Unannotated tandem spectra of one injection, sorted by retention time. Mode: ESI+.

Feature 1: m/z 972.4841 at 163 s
high [above 40% of base peak] | 637.305
mid [10-40%] | 581.243 654.333 972.484
low [below 10%] | 638.311

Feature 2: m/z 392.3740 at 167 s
high [above 40% of base peak] | 149.023 392.374
mid [10-40%] | 150.026 151.096
low [below 10%] | 57.072 71.087 167.033 168.037 280.164 347.318 357.305

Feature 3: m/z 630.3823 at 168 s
high [above 40% of base peak] | 531.276 569.231 630.380
mid [10-40%] | 119.085
low [below 10%] | 100.112 133.065 263.127 397.202 411.181

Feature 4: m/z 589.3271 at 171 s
high [above 40% of base peak] | 589.327
mid [10-40%] | 59.063 531.273
low [below 10%] | 119.085 263.127 397.201

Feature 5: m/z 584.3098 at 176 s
high [above 40% of base peak] | 538.388 539.256 584.314
mid [10-40%] | 159.080 184.073 483.194 520.377
low [below 10%] | 175.015 231.078 253.124

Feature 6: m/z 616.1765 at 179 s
high [above 40% of base peak] | 553.257 616.177
mid [10-40%] | 557.163
low [below 10%] | 419.181

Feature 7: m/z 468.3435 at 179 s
high [above 40% of base peak] | 468.345
mid [10-40%] | 283.175 425.302 450.329
low [below 10%] | 62.063 71.087 89.059 133.086 155.068 177.111 327.329 407.294 451.339 451.360

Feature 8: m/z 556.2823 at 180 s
high [above 40% of base peak] | 539.257
mid [10-40%] | 159.080 373.100 539.391
low [below 10%] | 175.014 184.074 231.079 253.122 357.069 371.104 371.227 483.191 521.386

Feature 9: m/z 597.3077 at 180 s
high [above 40% of base peak] | 539.255 597.308
mid [10-40%] | 59.062 455.141 556.271 556.442
low [below 10%] | 159.080 175.016 231.079 301.063 355.077 357.070 371.099 371.228 373.101 403.207 483.201 537.287 539.387 555.293 556.372 562.485

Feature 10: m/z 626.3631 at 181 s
high [above 40% of base peak] | 626.361
mid [10-40%] | 88.112 597.309 597.447
low [below 10%] | 433.372 455.138 511.249 525.382 537.271 537.298 539.252 539.399 544.331 544.356 556.436 566.318 597.268 609.384 609.406 609.439

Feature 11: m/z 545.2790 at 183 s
high [above 40% of base peak] | 435.170
mid [10-40%] | 183.042 229.002 379.108 383.331 545.281
low [below 10%] | 165.032

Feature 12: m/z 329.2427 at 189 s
high [above 40% of base peak] | 329.242
mid [10-40%] | 327.290
low [below 10%] | 139.118 153.065 168.061 233.037 233.054 234.174 253.251 270.152 271.272 327.074 327.158 327.197 327.248 327.317

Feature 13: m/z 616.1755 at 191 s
high [above 40% of base peak] | 574.383 616.176
mid [10-40%] | 515.313 518.320
low [below 10%] | 146.982 369.338 459.250 557.160 574.482

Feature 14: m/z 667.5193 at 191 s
high [above 40% of base peak] | 616.175 667.519
mid [10-40%] | 327.221 341.236 574.383 607.499
low [below 10%] | 309.210 323.226 345.231 359.247 383.249 401.253 498.283 515.313 518.326 557.158 616.349 616.459 625.512

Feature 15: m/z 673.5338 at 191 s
high [above 40% of base peak] | 329.243 667.519 673.536
mid [10-40%] | 367.283
low [below 10%] | 327.223 341.237 345.233 359.247 389.264 607.498 616.176

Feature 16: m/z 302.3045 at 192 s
high [above 40% of base peak] | 57.070 261.119 267.163 267.197

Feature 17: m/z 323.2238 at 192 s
high [above 40% of base peak] | 323.223
mid [10-40%] | 302.266 302.305
low [below 10%] | 56.969 71.952 84.089 196.950 197.131 261.144 281.162 299.208

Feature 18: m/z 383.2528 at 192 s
high [above 40% of base peak] | 341.236 359.248 383.256
mid [10-40%] | 323.222

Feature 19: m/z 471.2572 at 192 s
high [above 40% of base peak] | 413.267 471.256
mid [10-40%] | 341.235 383.267
low [below 10%] | 301.139 353.321 359.251 383.330 413.324

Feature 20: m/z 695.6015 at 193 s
high [above 40% of base peak] | 351.308 602.358
mid [10-40%] | 695.600
low [below 10%] | 219.174 384.188 597.401

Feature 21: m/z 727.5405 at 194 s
high [above 40% of base peak] | 667.519 719.562
mid [10-40%] | 443.268 727.541
low [below 10%] | 327.222 341.236 345.232 383.251 607.497

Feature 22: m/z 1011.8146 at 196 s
high [above 40% of base peak] | 667.519 1011.813
mid [10-40%] | 602.356 727.539
low [below 10%] | 951.792

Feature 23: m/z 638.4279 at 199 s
high [above 40% of base peak] | 618.330 638.425
mid [10-40%] | 59.063
low [below 10%] | 593.364 618.183 621.313

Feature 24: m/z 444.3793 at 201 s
high [above 40% of base peak] | 59.062 444.380
mid [10-40%] | 431.386
low [below 10%] | 228.198 399.247 431.170 431.252

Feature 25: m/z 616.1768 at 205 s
high [above 40% of base peak] | 574.384 616.177
mid [10-40%] | 515.311 557.163
low [below 10%] | 498.153 556.449 557.455 574.467

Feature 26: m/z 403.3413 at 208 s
high [above 40% of base peak] | 284.295 385.331
mid [10-40%] | 361.364 379.364
low [below 10%] | 71.051 101.062 119.073 137.082 250.972 284.316 296.175 361.349 379.225 379.267 379.282

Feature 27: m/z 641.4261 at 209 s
high [above 40% of base peak] | 578.420
mid [10-40%] | 184.073 219.174
low [below 10%] | 445.363 560.408 641.426

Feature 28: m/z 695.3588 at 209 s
high [above 40% of base peak] | 637.314 659.291 695.361
low [below 10%] | 59.063 580.538 581.249 581.296 654.332 659.371 659.480 677.284

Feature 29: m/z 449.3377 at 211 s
high [above 40% of base peak] | 413.267
mid [10-40%] | 59.062 449.337
low [below 10%] | 301.144 383.330

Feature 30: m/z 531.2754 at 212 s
high [above 40% of base peak] | 119.085 531.274
mid [10-40%] | 133.064
low [below 10%] | 235.150 243.103 263.127 307.117 397.202 411.182 443.312

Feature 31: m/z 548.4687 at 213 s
high [above 40% of base peak] | 279.232 531.272 548.466
mid [10-40%] | 119.085 251.200 531.439
low [below 10%] | 133.064 263.127 397.201 411.178 513.432

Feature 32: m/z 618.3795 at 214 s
high [above 40% of base peak] | 618.379
mid [10-40%] | 88.113 589.326
low [below 10%] | 119.084 228.269 531.269 559.169 589.397 589.437

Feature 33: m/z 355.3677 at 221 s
high [above 40% of base peak] | 332.293 355.370
mid [10-40%] | 59.062 88.112 149.060 310.317 324.329 338.235 338.352
low [below 10%] | 55.054 83.088 125.097 128.960 165.070 252.916 331.238 332.216 332.270

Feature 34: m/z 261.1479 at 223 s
high [above 40% of base peak] | 98.975 116.984 159.018 177.005 178.012 195.017 195.060 201.061 244.122
mid [10-40%] | 71.951 99.978 153.008 160.042 177.045 177.057 177.077 178.046 196.055 200.059 202.111 218.064 219.075

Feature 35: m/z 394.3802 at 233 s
high [above 40% of base peak] | 59.063 358.308
mid [10-40%] | 374.285 394.378
low [below 10%] | 133.084 149.023 150.024 151.028 152.033 358.330

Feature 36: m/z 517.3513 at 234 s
high [above 40% of base peak] | 517.347
mid [10-40%] | 421.365 478.385 495.370 512.388 512.411
low [below 10%] | 177.087 317.320 327.189 363.325 379.353 389.340 407.359 407.368 435.348 436.184 449.358 459.346 467.370 467.388 477.355 512.346

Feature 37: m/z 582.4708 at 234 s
high [above 40% of base peak] | 88.112 553.425
mid [10-40%] | 385.297 517.333 517.354 524.370 540.434 553.367
low [below 10%] | 184.071 191.121 358.309 403.309 467.386 477.384 522.271 537.398 540.474 547.502 553.326

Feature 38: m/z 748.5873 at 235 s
high [above 40% of base peak] | 413.266
mid [10-40%] | 358.307 582.461 748.586

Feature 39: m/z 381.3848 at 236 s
high [above 40% of base peak] | 279.093 381.384
mid [10-40%] | 149.024 195.017 219.058 336.324
low [below 10%] | 153.112 170.093 172.945 177.006 177.042 190.953 195.054 196.128 201.045 232.998 236.958 237.064 251.019 279.157 296.977 319.299

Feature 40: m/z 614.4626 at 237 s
high [above 40% of base peak] | 177.091 614.464
mid [10-40%] | 496.341 496.377
low [below 10%] | 133.062 184.074 414.269 415.237 453.335 461.359 478.365 496.420

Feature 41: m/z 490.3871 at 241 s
high [above 40% of base peak] | 100.113 229.003 435.172 477.215 490.388
mid [10-40%] | 165.030 183.041 439.341
low [below 10%] | 83.085 149.022 351.341 379.110 417.157 455.347 477.250 477.283 477.303

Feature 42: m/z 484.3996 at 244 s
high [above 40% of base peak] | 461.325 484.401
mid [10-40%] | 417.337
low [below 10%] | 87.048 101.060 145.111 175.134 430.393 439.343 455.341 461.269 467.291 467.321

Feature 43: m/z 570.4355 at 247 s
high [above 40% of base peak] | 177.090 570.435
mid [10-40%] | 149.022 371.210 392.288 409.330
low [below 10%] | 133.065 150.026 280.162

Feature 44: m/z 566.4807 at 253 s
high [above 40% of base peak] | 524.371 566.478
mid [10-40%] | 88.113 184.073 369.353 419.349 479.374 506.360
low [below 10%] | 461.362 524.434 548.379

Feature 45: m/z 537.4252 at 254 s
high [above 40% of base peak] | 416.372 537.425
mid [10-40%] | 59.062
low [below 10%] | 146.158 273.122 300.067 375.289 387.326 391.250 403.327 416.217 416.261 416.284 416.329 417.284 435.287 451.305 451.329 477.245 477.256 477.317 504.145

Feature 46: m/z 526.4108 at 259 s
high [above 40% of base peak] | 177.090 526.410
mid [10-40%] | 133.065 327.181
low [below 10%] | 184.072 509.386

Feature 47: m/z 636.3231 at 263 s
high [above 40% of base peak] | 619.295
mid [10-40%] | 589.284 606.453
low [below 10%] | 563.232 588.454 636.320

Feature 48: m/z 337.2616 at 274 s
high [above 40% of base peak] | 321.316
mid [10-40%] | 303.310
low [below 10%] | 135.118 151.157 163.149 177.164 192.112

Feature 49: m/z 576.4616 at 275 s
high [above 40% of base peak] | 352.252 451.376 576.464
mid [10-40%] | 334.242 520.106 558.455 559.472
low [below 10%] | 451.285 479.083 481.062 497.092 541.461 559.348

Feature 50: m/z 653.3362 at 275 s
high [above 40% of base peak] | 653.338
mid [10-40%] | 334.242 352.253 447.170 576.465
low [below 10%] | 189.031 241.063 353.187 391.106 401.211 417.166 451.374 479.085 497.089 520.106 541.466 558.456 559.471 567.265 576.169 576.400 651.266

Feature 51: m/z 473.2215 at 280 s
high [above 40% of base peak] | 417.160 473.223
mid [10-40%] | 361.097
low [below 10%] | 147.021 147.117 165.031 229.003 305.035

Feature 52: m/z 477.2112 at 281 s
high [above 40% of base peak] | 335.178 361.097 417.161
mid [10-40%] | 215.143 223.052 271.206 279.115 305.035
low [below 10%] | 213.164 241.062 243.176 477.218

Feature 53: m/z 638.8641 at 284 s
high [above 40% of base peak] | 509.186 565.249 621.310 622.314
mid [10-40%] | 223.053 279.116 335.179 453.124 510.189 566.252
low [below 10%] | 215.143 271.207 272.210 280.119 336.182 397.061 454.129

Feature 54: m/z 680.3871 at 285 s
high [above 40% of base peak] | 509.187 621.312
mid [10-40%] | 59.063 223.053 279.115 453.124 454.128 510.190 565.249 622.315
low [below 10%] | 224.056 271.206 272.210 280.118 335.177 397.061 433.153 566.252

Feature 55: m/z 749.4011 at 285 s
high [above 40% of base peak] | 709.419
mid [10-40%] | 129.103 749.406
low [below 10%] | 87.056 643.295

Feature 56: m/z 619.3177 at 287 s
high [above 40% of base peak] | 594.450
mid [10-40%] | 184.074 397.384 566.252 566.458
low [below 10%] | 509.193 510.190 565.249 576.439

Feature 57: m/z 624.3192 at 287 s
high [above 40% of base peak] | 624.321
mid [10-40%] | 511.194 512.197 568.260 594.450
low [below 10%] | 223.052 224.057 272.208 280.121 281.123 336.181 337.186 338.187 397.391 455.130 456.135 509.184 510.191 566.247 566.456 567.258 576.440

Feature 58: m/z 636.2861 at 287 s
high [above 40% of base peak] | 624.320
mid [10-40%] | 511.190 512.194 568.265 594.449
low [below 10%] | 223.054 224.054 455.129 456.129 567.260

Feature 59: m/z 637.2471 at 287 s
high [above 40% of base peak] | 621.312
mid [10-40%] | 509.188 565.250
low [below 10%] | 279.117 335.179 453.125 624.321

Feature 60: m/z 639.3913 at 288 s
high [above 40% of base peak] | 566.253 622.315
mid [10-40%] | 336.183 453.125 454.129 509.188 510.191 565.251 621.313
low [below 10%] | 223.053 224.057 271.208 272.211 279.117 280.120 335.180 620.328 623.365 623.777 623.943 624.138 624.327

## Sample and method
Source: Mus musculus
Study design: Mouse dams were fed control, Mediterranean or Western high-fat diets, with or without bisphenol A, before and during pregnancy and lactation. Offspring were weaned onto control diet and their plasma was profiled by untargeted LC-MS at 10 months. The study asks whether prenatal diet affects metabolic programming.
Preparation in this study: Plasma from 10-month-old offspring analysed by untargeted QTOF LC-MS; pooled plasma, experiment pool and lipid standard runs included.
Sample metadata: time: 10 months; material: plasma; treatment: maternal Mediterranean high-fat diet, no BPA
Title: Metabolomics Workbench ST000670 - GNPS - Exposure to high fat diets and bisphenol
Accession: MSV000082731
